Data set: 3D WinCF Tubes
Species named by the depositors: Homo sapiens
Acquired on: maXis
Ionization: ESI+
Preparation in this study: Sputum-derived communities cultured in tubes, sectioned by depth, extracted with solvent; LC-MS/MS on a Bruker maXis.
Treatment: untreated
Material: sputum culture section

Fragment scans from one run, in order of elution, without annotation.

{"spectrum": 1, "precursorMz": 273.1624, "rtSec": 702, "msms": [[82.067, 12], [146.059, 18], [147.069, 12], [148.082, 30], [149.063, 12], [159.065, 20], [162.106, 14], [163.046, 14], [167.081, 14], [172.075, 16], [172.210, 12], [175.063, 100], [176.063, 13], [186.054, 31], [188.069, 36], [188.101, 11], [189.072, 19], [190.078, 17], [202.085, 51], [230.136, 62], [231.137, 15], [258.142, 11]]}

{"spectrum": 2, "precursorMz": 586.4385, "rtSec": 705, "msms": [[121.067, 27], [124.087, 37], [169.040, 29], [207.097, 25], [239.985, 34], [243.226, 25], [246.099, 33], [256.268, 29], [287.277, 25], [342.793, 26], [362.186, 63], [363.270, 33], [418.253, 30], [419.256, 32], [423.023, 26], [460.330, 27], [474.313, 100], [475.317, 63], [519.268, 28], [530.379, 60], [583.445, 26], [586.444, 54]]}

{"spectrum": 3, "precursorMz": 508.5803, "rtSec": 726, "msms": [[89.058, 6], [102.888, 5], [162.052, 6], [195.070, 5], [226.258, 4], [230.038, 5], [254.286, 7], [258.282, 10], [265.909, 5], [268.307, 5], [282.267, 5], [282.313, 16], [284.294, 7], [286.308, 7], [290.001, 4], [324.185, 5], [458.675, 4], [469.374, 5], [490.385, 5], [492.556, 5], [505.515, 4], [508.580, 100]]}

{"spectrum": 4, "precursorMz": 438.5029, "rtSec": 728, "msms": [[103.948, 12], [124.009, 12], [125.047, 14], [134.016, 11], [147.015, 10], [152.010, 12], [176.072, 15], [184.976, 13], [190.020, 7], [199.002, 11], [216.127, 9], [226.955, 6], [254.048, 8], [270.324, 12], [273.099, 8], [296.045, 8], [351.172, 10], [370.366, 12], [383.005, 11], [408.171, 11], [436.182, 7], [438.505, 100]]}

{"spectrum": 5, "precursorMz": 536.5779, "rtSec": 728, "msms": [[86.099, 16], [147.011, 24], [176.069, 11], [180.176, 13], [254.281, 17], [264.267, 24], [265.282, 16], [279.310, 13], [282.276, 34], [282.310, 21], [283.110, 13], [283.285, 20], [302.068, 11], [312.324, 20], [336.364, 12], [382.368, 21], [492.562, 13], [499.279, 17], [518.416, 12], [533.386, 16], [534.614, 11], [536.575, 100]]}

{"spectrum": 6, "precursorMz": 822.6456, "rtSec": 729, "msms": [[120.980, 12], [226.953, 9], [260.041, 12], [278.982, 15], [281.118, 10], [287.183, 11], [318.869, 10], [389.342, 10], [498.326, 11], [521.528, 11], [527.565, 9], [562.836, 11], [640.680, 13], [682.598, 10], [694.512, 11], [760.463, 10], [760.500, 13], [762.501, 13], [763.502, 9], [765.543, 12], [820.641, 10], [822.642, 100]]}

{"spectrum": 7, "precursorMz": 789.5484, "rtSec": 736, "msms": [[120.964, 10], [184.072, 75], [185.075, 11], [206.997, 10], [207.105, 12], [225.105, 11], [235.094, 16], [279.091, 17], [280.085, 9], [282.108, 9], [298.103, 11], [299.111, 16], [538.896, 10], [598.789, 10], [648.591, 9], [658.537, 13], [707.329, 10], [729.518, 11], [731.492, 9], [786.587, 16], [787.592, 29], [789.551, 100]]}

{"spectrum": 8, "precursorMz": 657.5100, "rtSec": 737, "msms": [[151.068, 12], [158.022, 14], [164.002, 16], [178.101, 23], [190.039, 11], [216.923, 13], [226.949, 11], [245.229, 12], [277.142, 13], [283.281, 11], [293.288, 10], [317.227, 11], [329.166, 15], [332.210, 12], [354.944, 17], [364.980, 11], [382.386, 13], [452.139, 14], [495.511, 11], [534.526, 10], [638.079, 18], [657.504, 100]]}

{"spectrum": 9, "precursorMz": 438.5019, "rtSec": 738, "msms": [[104.002, 4], [135.000, 4], [147.009, 5], [160.110, 4], [175.044, 4], [176.037, 4], [176.061, 4], [204.052, 4], [211.097, 5], [214.109, 4], [214.264, 5], [223.090, 4], [243.234, 4], [243.287, 5], [254.162, 5], [255.117, 4], [268.297, 4], [298.220, 5], [310.331, 4], [323.141, 4], [348.220, 4], [438.500, 100]]}

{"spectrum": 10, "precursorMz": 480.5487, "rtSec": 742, "msms": [[87.976, 7], [135.118, 8], [153.068, 8], [175.039, 8], [176.064, 9], [176.127, 8], [198.220, 9], [228.263, 9], [254.278, 14], [255.079, 9], [267.250, 8], [282.314, 15], [282.705, 8], [284.329, 7], [326.050, 9], [335.325, 9], [391.181, 7], [442.243, 9], [464.565, 7], [465.465, 9], [474.303, 7], [480.551, 100]]}

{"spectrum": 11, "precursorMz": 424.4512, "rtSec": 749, "msms": [[87.972, 7], [89.909, 6], [102.097, 8], [116.104, 7], [148.906, 6], [160.053, 7], [172.166, 6], [186.887, 8], [200.196, 24], [200.240, 6], [201.212, 10], [228.234, 10], [233.033, 11], [254.141, 7], [256.112, 6], [256.260, 11], [280.125, 7], [284.294, 6], [359.272, 8], [366.159, 6], [387.159, 6], [424.451, 100]]}

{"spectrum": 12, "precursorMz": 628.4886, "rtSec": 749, "msms": [[154.079, 8], [158.965, 12], [165.101, 9], [190.028, 11], [218.924, 12], [265.178, 10], [269.240, 11], [302.223, 10], [326.776, 8], [346.990, 11], [357.064, 9], [365.330, 9], [393.033, 10], [454.264, 9], [467.372, 10], [495.555, 9], [548.603, 9], [560.502, 100], [561.505, 27], [563.518, 19], [585.530, 11], [626.518, 10]]}
